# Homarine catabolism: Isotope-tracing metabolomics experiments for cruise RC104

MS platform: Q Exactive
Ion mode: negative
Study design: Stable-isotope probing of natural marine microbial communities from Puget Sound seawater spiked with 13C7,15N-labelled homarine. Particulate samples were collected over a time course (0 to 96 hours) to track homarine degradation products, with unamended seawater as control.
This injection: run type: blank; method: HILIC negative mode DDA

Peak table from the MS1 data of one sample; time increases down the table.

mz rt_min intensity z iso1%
187.0617 9.73 1.9e4 - -
174.8280 9.73 1.4e4 - -
202.8587 9.73 1.3e4 - -
199.8598 9.76 7.5e4 - -
211.2792 9.76 3.7e4 - -
140.8714 9.76 2.7e4 - -
162.8399 9.76 2.4e4 - -
135.0552 9.76 2.0e4 - -
212.0256 9.76 1.4e4 - -
252.7391 9.78 2.0e4 - -
216.8974 9.78 1.7e4 - -
118.9504 9.78 1.4e4 - -
187.0967 9.78 1.3e4 - -
158.0073 9.80 5.0e4 - -
136.8905 9.80 4.0e4 - -
154.8745 9.80 3.6e4 - -
186.9239 9.80 3.5e4 - -
156.8724 9.80 3.0e4 - -
222.7836 9.80 2.2e4 - -
201.8577 9.83 7.6e4 - -
136.8764 9.83 7.2e4 - -
220.7859 9.83 5.5e4 - -
159.0667 9.83 4.8e4 - -
226.9066 9.83 1.9e4 - -
150.0298 9.83 1.9e4 - -
190.0726 9.83 1.7e4 - -
98.0347 9.83 1.5e4 - -
216.7905 9.85 4.3e4 - -
164.8383 9.85 4.2e4 - -
96.9207 9.85 2.6e4 - -
200.8608 9.85 1.7e4 - -
203.9020 9.85 1.3e4 - -
208.7889 9.87 2.8e4 - -
218.7885 9.89 7.4e4 - -
138.8745 9.89 6.7e4 - -
74.9606 9.89 3.2e4 - -
212.0185 9.89 2.6e4 - -
96.9531 9.89 2.4e4 - -
116.8923 9.89 2.4e4 - -
215.8591 9.89 1.2e4 - -
178.8331 9.91 5.4e4 - -
212.1315 9.91 2.6e4 - -
180.8587 9.91 1.8e4 - -
210.8395 9.91 1.7e4 - -
206.7913 9.92 2.2e4 - -
61.0256 9.92 1.8e4 - -
168.8312 9.92 1.4e4 - -
107.0368 9.95 2.1e4 - -
161.0823 9.95 1.9e4 - -
160.0507 9.95 1.7e4 - -
266.7642 9.95 1.2e4 - -
115.0289 9.95 1.2e4 - -
90.0085 9.97 3.1e4 - -
114.8943 9.97 3.1e4 - -
270.7589 9.97 1.9e4 - -
173.8281 9.97 1.9e4 - -
118.8893 9.97 1.3e4 - -
159.0667 9.99 5.3e4 - -
120.0191 9.99 1.3e4 - -
213.8619 9.99 1.2e4 - -
190.8160 9.99 1.2e4 - -
171.8310 10.01 4.2e4 - -
136.8607 10.01 2.8e4 - -
123.0188 10.01 1.9e4 - -
268.7616 10.01 1.6e4 - -
158.8696 10.01 1.5e4 - -
199.1696 10.01 1.3e4 - -
215.0321 10.03 2.4e4 - -
84.0190 10.03 2.0e4 - -
76.9864 10.03 1.9e4 - -
110.0235 10.03 1.5e4 - -
284.7676 10.03 1.5e4 - -
101.0343 10.03 1.2e4 - -
156.0405 10.03 1.1e4 - -
174.8278 10.06 1.9e4 - -
225.8121 10.06 1.9e4 - -
116.9164 10.06 1.6e4 - -
172.8779 10.06 1.3e4 - -
206.8453 10.08 6.0e4 - -
208.9340 10.08 4.6e4 - -
314.9052 10.08 2.4e4 - -
195.9348 10.08 1.8e4 - -
171.0190 10.08 1.3e4 - -
96.9208 10.09 5.8e4 - -
61.0362 10.09 4.8e4 - -
312.9083 10.09 3.8e4 - -
146.0965 10.09 1.3e4 - -
97.9718 10.11 5.9e4 - -
330.9188 10.11 2.7e4 - -
282.7704 10.11 1.7e4 - -
135.8936 10.11 1.5e4 - -
283.6313 10.11 1.5e4 - -
311.9118 10.11 1.3e4 - -
138.8744 10.13 3.9e4 - -
210.9310 10.13 1.9e4 - -
190.8442 10.13 1.9e4 - -
228.9038 10.13 1.7e4 - -
332.9158 10.13 1.3e4 - -
61.0256 10.15 1.9e4 - -
146.0237 10.15 1.7e4 - -
150.8859 10.15 1.3e4 - -
205.8491 10.15 1.2e4 - -
123.7030 10.17 1.2e4 - -
145.0509 10.19 8.5e4 - -
87.0075 10.19 3.2e4 - -
212.1318 10.19 2.1e4 - -
97.9727 10.19 1.4e4 - -
213.9012 10.19 1.2e4 - -
171.8297 10.21 2.5e4 - -
174.8282 10.21 1.8e4 - -
246.0569 10.23 6.8e4 - -
61.1149 10.23 5.7e4 - -
212.0182 10.26 1.9e4 - -
254.9383 10.26 1.9e4 - -
234.9309 10.26 1.2e4 - -
100.0391 10.26 1.2e4 - -
258.9209 10.27 2.6e4 - -
128.9980 10.27 2.4e4 - -
123.0188 10.27 1.8e4 - -
96.9208 10.29 7.4e4 - -
184.8933 10.29 2.2e4 - -
196.0641 10.29 1.8e4 - -
61.1150 10.31 8.4e4 - -
116.0026 10.31 4.5e4 - -
148.0506 10.33 6.1e4 - -
117.9997 10.33 3.6e4 - -
172.0620 10.33 2.6e4 - -
198.0778 10.33 2.1e4 - -
120.0191 10.33 1.6e4 - -
96.7223 10.33 1.3e4 - -
131.0351 10.36 6.0e4 - -
107.0238 10.36 5.4e4 - -
163.0616 10.36 4.4e4 - -
93.0081 10.36 3.5e4 - -
159.0668 10.36 3.5e4 - -
137.0345 10.36 3.1e4 - -
161.0457 10.36 2.1e4 - -
146.0349 10.36 1.9e4 - -
138.0661 10.36 1.8e4 - -
163.8385 10.36 1.6e4 - -
127.0502 10.36 1.2e4 - -
130.9561 10.38 2.6e4 - -
202.0726 10.38 2.0e4 - -
108.9184 10.38 2.0e4 - -
96.9855 10.38 1.6e4 - -
187.0968 10.38 1.3e4 - -
96.9208 10.40 7.6e4 - -
140.0454 10.40 2.4e4 - -
113.0344 10.40 1.9e4 - -
152.0455 10.40 1.7e4 - -
248.9730 10.40 1.5e4 - -
228.0695 10.40 1.3e4 - -
128.8640 10.40 1.3e4 - -
89.9684 10.42 7.1e4 - -
140.9748 10.42 6.0e4 - -
198.9537 10.42 4.7e4 - -
250.0485 10.42 4.3e4 - -
183.9508 10.42 2.2e4 - -
106.9215 10.42 2.2e4 - -
212.2367 10.42 1.7e4 - -
286.8797 10.42 1.4e4 - -
97.0186 10.42 1.4e4 - -
137.9439 10.45 2.7e4 - -
197.9724 10.45 1.8e4 - -
185.9487 10.45 1.8e4 - -
211.9115 10.45 1.4e4 - -
142.9718 10.47 6.8e4 - -
116.0026 10.47 5.3e4 - -
252.9413 10.47 3.2e4 - -
96.9530 10.47 2.9e4 - -
130.9950 10.47 1.7e4 - -
202.8275 10.47 1.1e4 - -
193.9783 10.49 2.0e4 - -
142.0498 10.49 1.5e4 - -
195.9754 10.50 2.5e4 - -
61.0158 10.50 2.1e4 - -
61.1150 10.52 8.5e4 - -
96.7222 10.52 1.4e4 - -
216.0125 10.52 1.3e4 - -
108.9007 10.55 5.0e4 - -
217.0479 10.55 4.0e4 - -
249.0548 10.55 1.8e4 - -
89.0132 10.55 1.7e4 - -
123.9481 10.57 3.3e4 - -
125.9452 10.57 2.5e4 - -
144.9689 10.57 2.0e4 - -
284.2674 10.57 1.7e4 - -
116.0026 10.59 5.9e4 - -
96.9524 10.59 2.7e4 - -
148.8904 10.59 1.4e4 - -
197.9573 10.59 1.4e4 - -
160.9050 10.61 3.0e4 - -
105.0180 10.61 2.6e4 - -
102.0184 10.61 2.3e4 - -
190.8441 10.61 1.6e4 - -
61.0257 10.61 1.5e4 - -
184.0066 10.63 4.2e4 - -
62.9841 10.63 2.4e4 - -
130.0498 10.63 2.2e4 - -
76.9576 10.63 1.9e4 - -
